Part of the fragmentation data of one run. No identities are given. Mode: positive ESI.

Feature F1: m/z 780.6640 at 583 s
abundant (over 20%): 227.2005; 228.2043; 255.2327
less abundant (5 to 20%): 115.1152; 175.1399; 214.1451; 256.2325; 257.2298; 277.9270; 283.2571; 305.2076; 328.2630; 358.7812; 360.8516; 364.7977; 365.1385; 379.2617; 381.0914; 394.8084; 445.8375; 447.8748; 465.0956; 527.8450; 568.7827; 631.7733; 642.7242; 666.5142; 778.2557; 778.5833
low abundance (up to 5%): 117.0901; 271.2262; 406.3325; 777.6320

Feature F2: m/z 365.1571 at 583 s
abundant (over 20%): 105.0366; 151.0947; 163.0782; 243.0999; 347.1057; 363.1823

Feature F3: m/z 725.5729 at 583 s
abundant (over 20%): 173.1538; 722.5542; 723.0542; 723.5560; 724.0582
less abundant (5 to 20%): 115.1116; 117.0907; 175.1313; 231.1968; 298.7402; 714.0297; 714.5463; 717.0169
low abundance (up to 5%): 174.1590; 289.2386

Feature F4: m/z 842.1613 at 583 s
abundant (over 20%): 838.6362; 839.1400; 839.6371; 840.1409
less abundant (5 to 20%): 115.1108; 117.0912; 173.1533; 185.1347; 249.2019; 269.2474; 311.2144; 839.5569; 840.6475
low abundance (up to 5%): 175.1316; 255.2325; 291.2119; 445.3114

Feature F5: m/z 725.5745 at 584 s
abundant (over 20%): 722.5522; 723.0541; 723.5538
less abundant (5 to 20%): 115.1116; 173.1526; 714.0370; 714.5463; 724.0564
low abundance (up to 5%): 117.0891; 231.1973; 233.1740

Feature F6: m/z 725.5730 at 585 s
abundant (over 20%): 722.5521; 723.0546; 723.5549
less abundant (5 to 20%): 115.1105; 117.0897; 173.1511; 231.1949; 724.0582
low abundance (up to 5%): 714.0365; 714.5403

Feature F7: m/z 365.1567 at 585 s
abundant (over 20%): 105.0324; 107.9676; 151.0920; 158.9619; 164.0722; 184.8911; 243.0982

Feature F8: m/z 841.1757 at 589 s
abundant (over 20%): 173.1530; 838.6373; 839.1367; 839.6388
less abundant (5 to 20%): 115.1123; 117.0918; 133.0853; 159.1389; 174.1562; 231.1945; 233.1733; 289.2318; 371.2381; 830.6403; 838.4920
low abundance (up to 5%): 99.0771; 115.0767; 185.1373; 226.9451; 369.8844; 387.2676; 429.2820; 503.3019; 503.9176; 830.1210; 839.5205

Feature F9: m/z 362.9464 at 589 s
abundant (over 20%): 106.0334; 141.1135; 151.1045; 158.9662; 163.0786; 164.0725; 184.8941; 226.9528; 361.2333

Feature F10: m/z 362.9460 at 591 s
abundant (over 20%): 105.0345; 158.9621; 163.0742; 164.0765; 215.1732; 226.9505; 294.9359

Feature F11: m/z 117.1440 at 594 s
abundant (over 20%): 98.9607; 99.9673; 100.1104; 100.9562; 117.1402

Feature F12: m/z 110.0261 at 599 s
abundant (over 20%): 90.0084; 99.0134; 101.0119
less abundant (5 to 20%): 94.9483; 97.0110; 98.0158; 108.0202

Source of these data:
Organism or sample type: Homo sapiens
Mass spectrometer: maXis
Study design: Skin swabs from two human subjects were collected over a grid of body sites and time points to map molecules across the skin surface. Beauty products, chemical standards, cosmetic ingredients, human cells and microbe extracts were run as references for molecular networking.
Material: skin swab
Data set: Topobiographical molecular analysis of human skin
